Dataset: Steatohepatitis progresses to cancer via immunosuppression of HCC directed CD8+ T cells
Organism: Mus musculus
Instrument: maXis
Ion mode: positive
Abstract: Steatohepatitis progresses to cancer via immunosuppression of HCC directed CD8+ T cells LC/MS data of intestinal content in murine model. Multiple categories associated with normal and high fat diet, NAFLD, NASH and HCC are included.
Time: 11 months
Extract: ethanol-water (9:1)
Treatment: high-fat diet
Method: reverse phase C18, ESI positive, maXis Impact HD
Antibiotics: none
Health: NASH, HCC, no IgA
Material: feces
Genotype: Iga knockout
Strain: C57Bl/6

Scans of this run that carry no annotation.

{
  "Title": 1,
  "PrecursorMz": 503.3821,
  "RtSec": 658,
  "peaks": {"95.0836": 8, "151.1146": 6, "182.9897": 2, "184.0725": 5, "191.1417": 3, "203.1752": 3, "206.0685": 3, "207.1227": 4, "208.8698": 4, "210.9835": 3, "211.1394": 3, "247.1702": 3, "261.1235": 5, "279.2087": 2, "279.2379": 4, "293.1501": 4, "300.1981": 3, "311.2761": 3, "315.2974": 4, "320.2663": 5, "350.6984": 3, "361.2045": 3, "361.2688": 3, "362.2710": 4, "402.1754": 3, "443.3930": 3, "457.3659": 4, "483.3569": 3, "484.4215": 3, "485.3545": 3, "489.1277": 3, "489.3913": 4, "501.3507": 24, "501.4005": 6, "501.5212": 4, "503.3823": 100}
}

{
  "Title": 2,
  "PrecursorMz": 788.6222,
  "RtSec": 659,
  "peaks": {"184.0723": 100, "185.0763": 18, "186.0752": 7, "784.5776": 22, "785.5786": 12, "786.5966": 11, "788.6179": 30}
}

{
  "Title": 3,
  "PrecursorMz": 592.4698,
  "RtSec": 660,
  "peaks": {"86.0884": 4, "95.0816": 3, "104.1056": 46, "105.1089": 5, "129.1041": 3, "165.1639": 3, "184.0735": 27, "185.0729": 6, "205.1888": 3, "241.1685": 3, "270.1282": 5, "279.2317": 3, "293.2258": 4, "297.0851": 3, "316.2010": 3, "333.2807": 3, "343.0223": 5, "388.3255": 4, "423.7628": 4, "442.3278": 3, "459.4137": 5, "478.2764": 3, "479.3534": 3, "526.4904": 3, "529.9647": 3, "530.3629": 4, "551.0275": 3, "575.4676": 5, "576.4667": 3, "589.4033": 6, "589.4467": 13, "589.5145": 23, "590.4534": 8, "590.5144": 7, "590.5475": 7, "592.4717": 100}
}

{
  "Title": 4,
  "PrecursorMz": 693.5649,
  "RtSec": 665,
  "peaks": {"109.0954": 2, "139.0744": 3, "140.0725": 2, "146.1068": 2, "184.0703": 11, "212.1311": 2, "254.0891": 2, "254.9991": 2, "308.2632": 2, "340.2744": 2, "353.2644": 6, "354.2570": 4, "366.9906": 2, "373.2806": 5, "439.3239": 2, "451.2544": 3, "478.3243": 2, "492.3114": 2, "498.2647": 2, "549.4528": 2, "551.5236": 3, "552.4985": 3, "552.5302": 3, "604.6087": 2, "625.6265": 2, "646.8514": 2, "660.1899": 2, "673.6318": 2, "684.4701": 2, "689.5246": 2, "690.5016": 5, "690.6052": 3, "691.4129": 3, "691.5045": 7, "691.6030": 2, "693.5643": 100}
}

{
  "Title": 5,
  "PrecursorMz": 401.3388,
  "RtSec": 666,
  "peaks": {"95.0811": 6, "131.0797": 8, "132.1015": 5, "145.0542": 5, "159.1102": 9, "173.0936": 6, "175.1097": 9, "187.1442": 6, "197.1320": 5, "199.0233": 6, "203.0123": 8, "205.0449": 8, "207.1878": 7, "216.1407": 5, "217.1948": 7, "313.2036": 4, "321.1590": 7, "334.8075": 6, "339.1734": 8, "339.2447": 3, "341.3009": 9, "368.2073": 7, "378.7581": 6, "382.2528": 6, "383.3447": 8, "385.3131": 8, "387.3497": 5, "389.2632": 8, "389.7463": 11, "398.7517": 5, "399.1158": 9, "399.2478": 6, "399.2863": 7, "401.3425": 100}
}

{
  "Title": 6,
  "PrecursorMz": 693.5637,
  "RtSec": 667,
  "peaks": {"118.0863": 3, "159.0412": 3, "167.0335": 3, "175.1409": 3, "184.0720": 13, "185.0750": 3, "186.0737": 4, "219.1374": 2, "225.1466": 3, "226.8955": 3, "311.1830": 3, "314.2760": 3, "336.1709": 3, "352.9389": 3, "353.2680": 5, "410.7594": 2, "426.7863": 3, "454.1984": 4, "461.3522": 3, "469.8027": 2, "476.4165": 2, "529.4855": 2, "551.3402": 2, "551.5057": 5, "553.4964": 3, "575.3119": 3, "591.3691": 2, "614.3654": 3, "632.4019": 4, "684.1426": 3, "689.5551": 3, "690.4985": 3, "690.5713": 3, "691.4593": 10, "691.5352": 13, "693.5624": 100}
}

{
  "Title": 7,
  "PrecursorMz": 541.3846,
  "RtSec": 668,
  "peaks": {"80.9454": 4, "96.0807": 6, "121.0991": 4, "134.1021": 4, "140.0693": 4, "184.0780": 4, "185.0752": 5, "187.0343": 6, "191.1715": 4, "197.1445": 4, "202.0369": 4, "210.9258": 4, "212.1551": 4, "219.1116": 4, "219.1301": 4, "224.1048": 5, "270.2776": 6, "282.2751": 23, "283.2836": 9, "284.2936": 6, "300.2549": 4, "300.2919": 16, "301.2899": 12, "327.2895": 4, "407.3598": 4, "411.2359": 4, "474.3500": 5, "492.5080": 4, "503.4273": 7, "518.9238": 5, "523.4798": 5, "538.4106": 8, "538.5262": 5, "539.3576": 6, "539.4135": 5, "541.3796": 100}
}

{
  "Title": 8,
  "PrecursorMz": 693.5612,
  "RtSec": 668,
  "peaks": {"121.1010": 2, "133.0953": 2, "168.1344": 2, "174.9905": 2, "177.1185": 2, "184.0728": 7, "193.0936": 3, "242.1740": 2, "248.2441": 2, "261.1761": 2, "308.2472": 2, "311.2828": 2, "318.2354": 2, "353.2644": 3, "354.2504": 3, "359.1678": 2, "362.2186": 3, "400.3344": 3, "427.2855": 3, "462.3616": 2, "505.3120": 2, "548.2622": 3, "549.4732": 2, "551.5043": 3, "567.8759": 2, "579.4498": 2, "583.4953": 2, "596.3560": 2, "601.4996": 2, "689.5251": 2, "689.9215": 2, "690.5296": 4, "691.3997": 3, "691.4539": 6, "691.5168": 7, "693.5632": 100}
}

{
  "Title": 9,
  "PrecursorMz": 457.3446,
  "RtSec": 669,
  "peaks": {"85.0977": 3, "87.0216": 3, "97.1031": 3, "129.0592": 4, "132.0981": 6, "140.1077": 8, "153.9938": 4, "159.1169": 5, "168.0950": 3, "184.0684": 4, "187.0607": 5, "188.0425": 5, "191.0033": 10, "229.1550": 4, "229.9791": 4, "240.2699": 16, "241.2664": 4, "242.2813": 4, "254.2757": 4, "265.2763": 4, "281.1908": 5, "281.2287": 10, "298.2553": 50, "299.2592": 7, "306.9671": 4, "312.2407": 4, "317.2502": 5, "326.2540": 3, "346.1341": 4, "354.3437": 9, "367.2648": 4, "398.3227": 4, "421.2540": 4, "451.7352": 4, "455.3337": 6, "457.3468": 100}
}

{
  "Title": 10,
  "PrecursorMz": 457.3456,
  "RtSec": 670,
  "peaks": {"86.0933": 8, "95.0809": 3, "96.0904": 4, "107.0814": 3, "116.0715": 3, "131.0308": 3, "132.0992": 3, "140.1103": 4, "142.1252": 3, "186.1097": 2, "188.0203": 3, "203.0063": 2, "205.0145": 3, "238.2547": 3, "240.2690": 11, "255.2131": 3, "269.2242": 2, "281.2246": 5, "298.1877": 3, "298.2558": 48, "299.2597": 13, "301.1406": 3, "301.2205": 3, "308.3351": 3, "309.2375": 3, "354.3294": 4, "377.6734": 2, "382.9760": 2, "402.2831": 2, "404.9517": 3, "436.2261": 3, "439.3228": 2, "440.3127": 6, "442.3365": 2, "455.3481": 4, "457.3460": 100}
}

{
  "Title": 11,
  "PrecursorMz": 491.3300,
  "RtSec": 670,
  "peaks": {"116.0371": 6, "120.0781": 13, "161.1280": 4, "166.0858": 13, "174.1003": 5, "184.1728": 4, "189.1028": 5, "189.1597": 7, "202.0844": 4, "208.0453": 5, "215.1784": 5, "240.2690": 6, "241.2782": 7, "252.0722": 6, "255.2128": 4, "274.8427": 4, "287.2020": 6, "298.2568": 29, "299.2556": 6, "300.2420": 5, "300.2906": 6, "327.0966": 4, "340.3001": 4, "359.2174": 4, "370.0252": 5, "386.1691": 4, "388.3232": 9, "427.2389": 4, "446.4224": 5, "448.9977": 4, "452.1807": 6, "488.3322": 13, "488.3738": 7, "489.2727": 4, "489.3518": 10, "491.3292": 100}
}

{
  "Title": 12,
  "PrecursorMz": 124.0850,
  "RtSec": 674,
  "peaks": {"105.0078": 3, "115.9616": 3, "124.0851": 100}
}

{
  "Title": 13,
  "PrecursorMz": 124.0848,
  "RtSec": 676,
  "peaks": {"80.0459": 4, "124.0851": 100}
}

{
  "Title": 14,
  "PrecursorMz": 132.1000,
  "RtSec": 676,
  "peaks": {"86.0934": 61, "87.0962": 4, "97.0062": 7, "107.0118": 4, "121.9631": 3, "132.1005": 100}
}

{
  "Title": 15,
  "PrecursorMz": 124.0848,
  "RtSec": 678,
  "peaks": {"83.0569": 3, "115.9606": 3, "124.0852": 100}
}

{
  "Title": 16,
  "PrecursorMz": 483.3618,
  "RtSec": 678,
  "peaks": {"81.0662": 2, "95.0865": 2, "109.0980": 2, "132.0982": 3, "134.1038": 3, "140.0698": 7, "140.1129": 2, "172.0787": 6, "174.9738": 2, "186.1140": 2, "198.1841": 2, "209.0610": 2, "210.0960": 2, "228.2332": 2, "261.2113": 2, "266.2859": 6, "270.2685": 3, "273.2127": 2, "279.0599": 2, "281.2272": 2, "282.2798": 6, "283.2790": 4, "290.2809": 5, "300.2912": 15, "302.1345": 2, "324.2738": 30, "325.2731": 10, "334.3471": 2, "359.2036": 2, "380.3516": 2, "440.2367": 2, "450.8035": 2, "481.2829": 4, "481.3144": 3, "481.3648": 2, "483.3628": 100}
}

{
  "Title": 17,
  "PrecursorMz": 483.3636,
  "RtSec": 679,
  "peaks": {"81.0703": 2, "88.0253": 3, "89.0564": 2, "109.0986": 6, "113.0786": 2, "123.1125": 2, "128.0503": 2, "132.1021": 5, "140.0658": 3, "172.0799": 3, "223.1045": 2, "228.2412": 3, "252.2709": 3, "260.2106": 2, "264.2673": 5, "266.2874": 6, "267.2879": 4, "282.2801": 4, "283.2850": 4, "300.2873": 11, "301.2919": 5, "310.3191": 2, "316.1968": 2, "322.6829": 4, "324.2737": 32, "325.2415": 3, "334.3507": 5, "368.8621": 2, "380.3233": 5, "433.3879": 2, "435.9807": 3, "466.2668": 2, "481.1440": 2, "481.2800": 6, "481.3564": 3, "483.3587": 100}
}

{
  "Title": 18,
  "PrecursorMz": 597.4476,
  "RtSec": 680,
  "peaks": {"99.0833": 2, "119.0872": 2, "149.0650": 2, "150.0813": 3, "174.1362": 3, "189.1218": 3, "199.0890": 2, "202.2203": 2, "219.1278": 2, "223.1701": 2, "279.2308": 4, "280.2368": 2, "281.2339": 2, "310.3152": 2, "318.2129": 6, "331.2116": 2, "337.2949": 2, "339.2747": 3, "341.3349": 4, "346.2455": 2, "360.9873": 2, "385.3129": 2, "389.1509": 2, "437.3617": 2, "449.4418": 2, "485.3599": 2, "559.4587": 3, "569.4990": 2, "576.4708": 4, "579.5193": 4, "594.4075": 5, "594.4777": 2, "594.5922": 5, "595.4297": 8, "595.5085": 3, "597.4520": 100}
}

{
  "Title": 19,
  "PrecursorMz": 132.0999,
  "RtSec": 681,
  "peaks": {"74.9346": 3, "86.0935": 98, "88.9937": 3, "97.0060": 4, "100.0107": 4, "111.0169": 5, "121.9633": 9, "123.9604": 3, "132.0995": 100}
}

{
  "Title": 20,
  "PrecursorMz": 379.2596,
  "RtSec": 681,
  "peaks": {"85.0954": 5, "213.0469": 6, "213.1866": 5, "219.1497": 8, "237.0726": 5, "267.2650": 5, "283.1187": 4, "298.7229": 7, "325.7078": 6, "331.2016": 6, "337.2919": 4, "362.1908": 3, "363.3225": 4, "367.2987": 7, "377.2231": 8, "377.2724": 3, "377.3032": 17, "379.2612": 100}
}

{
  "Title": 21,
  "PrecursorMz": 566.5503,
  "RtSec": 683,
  "peaks": {"91.0496": 1, "95.0837": 3, "105.9867": 2, "184.0695": 2, "189.1227": 2, "191.1795": 1, "200.1473": 2, "223.1649": 2, "227.1361": 1, "252.2661": 5, "262.1576": 2, "264.2679": 26, "265.2718": 9, "270.2825": 6, "271.2842": 2, "273.1812": 1, "282.2797": 33, "282.3281": 2, "283.2825": 3, "284.2917": 1, "292.2820": 2, "293.3109": 2, "300.2885": 46, "301.2935": 13, "306.2527": 2, "310.3113": 5, "311.3132": 2, "318.2111": 2, "348.2276": 2, "395.2532": 3, "478.5116": 2, "548.5430": 14, "549.5419": 6, "563.3940": 2, "564.5222": 2, "566.5516": 100}
}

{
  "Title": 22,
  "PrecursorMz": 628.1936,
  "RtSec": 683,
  "peaks": {"109.0998": 5, "163.1442": 4, "185.0130": 6, "207.0336": 14, "209.8006": 4, "223.0618": 37, "224.0656": 22, "225.0397": 31, "226.0369": 8, "226.0591": 6, "227.0352": 5, "245.2362": 4, "266.9993": 6, "268.0008": 6, "268.9795": 8, "281.0511": 19, "285.0088": 18, "297.0777": 8, "298.0815": 9, "299.0598": 43, "300.0611": 17, "324.9862": 5, "355.0677": 66, "356.0700": 24, "357.0668": 16, "359.0284": 23, "371.0998": 100, "372.1036": 15, "373.0969": 20, "429.0889": 7, "445.1175": 16, "446.1225": 8, "447.1176": 5, "625.3959": 6, "625.5146": 4, "626.4715": 7}
}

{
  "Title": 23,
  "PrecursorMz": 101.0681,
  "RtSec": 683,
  "peaks": {"89.0025": 8, "89.9963": 7, "90.9488": 5, "98.0047": 9, "101.0680": 100}
}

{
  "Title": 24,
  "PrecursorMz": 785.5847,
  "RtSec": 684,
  "peaks": {"124.9972": 4, "146.9807": 7, "184.0719": 100, "185.0755": 5, "722.4805": 3, "781.5552": 20, "782.5645": 47, "783.5685": 20, "785.5856": 6}
}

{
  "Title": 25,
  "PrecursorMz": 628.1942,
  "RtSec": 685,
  "peaks": {"149.0437": 4, "207.0349": 5, "223.0615": 40, "224.0627": 10, "225.0431": 40, "241.0699": 7, "250.9517": 5, "266.9987": 8, "281.0522": 14, "285.0075": 25, "286.0092": 5, "297.0817": 9, "298.0785": 9, "299.0612": 32, "301.0586": 6, "303.0226": 5, "309.2971": 5, "337.1672": 5, "355.0677": 55, "356.0702": 22, "357.0659": 13, "359.0220": 7, "371.0400": 5, "371.0992": 100, "372.0983": 27, "373.0923": 14, "374.1027": 9, "429.0862": 9, "445.1184": 36, "446.1219": 5, "447.1112": 8, "475.2944": 5, "571.3682": 5, "609.4605": 5, "625.4761": 9, "626.4855": 5}
}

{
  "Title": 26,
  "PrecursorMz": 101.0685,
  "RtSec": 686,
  "peaks": {"84.9908": 9, "88.9989": 16, "98.0025": 13, "101.0692": 100}
}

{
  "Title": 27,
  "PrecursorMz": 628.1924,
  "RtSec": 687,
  "peaks": {"91.0541": 7, "149.0410": 6, "199.1566": 5, "207.0383": 8, "223.0647": 38, "224.0616": 9, "225.0399": 22, "225.0582": 16, "248.9890": 5, "279.2269": 6, "281.0490": 11, "285.0088": 16, "297.0786": 16, "299.0623": 24, "300.0630": 12, "355.0699": 36, "356.0757": 21, "357.0562": 7, "358.0736": 8, "359.0256": 11, "371.0998": 100, "372.1023": 29, "373.1020": 19, "389.1140": 8, "429.0919": 7, "445.1179": 27, "446.1174": 17, "447.1174": 5, "463.3485": 5, "571.3550": 7, "608.5745": 9, "625.3900": 5, "625.4893": 9, "626.4716": 8, "626.5276": 6, "626.6010": 13}
}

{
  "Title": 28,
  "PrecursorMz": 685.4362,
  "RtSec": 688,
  "peaks": {"115.0749": 2, "133.0972": 2, "191.1047": 2, "195.1266": 2, "209.0554": 2, "236.1805": 3, "249.1484": 2, "252.2751": 2, "269.2278": 2, "282.2815": 2, "289.2150": 2, "291.2945": 2, "299.1469": 2, "313.2752": 3, "318.2192": 2, "339.3031": 2, "353.2531": 2, "415.3735": 2, "520.4068": 2, "554.8686": 2, "580.5479": 2, "606.3920": 2, "609.3984": 2, "665.4283": 2, "670.9338": 2, "673.8864": 2, "679.4728": 3, "681.5789": 2, "682.3426": 2, "682.5258": 4, "682.5544": 4, "682.6688": 3, "683.4415": 2, "683.4819": 6, "683.6262": 2, "685.4361": 100}
}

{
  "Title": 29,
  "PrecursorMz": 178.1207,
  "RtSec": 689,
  "peaks": {"95.1045": 12, "119.0486": 14, "142.8726": 7, "178.1219": 100}
}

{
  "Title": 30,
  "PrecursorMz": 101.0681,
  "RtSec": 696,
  "peaks": {"100.0727": 12, "100.0936": 6, "101.0083": 7, "101.0688": 100}
}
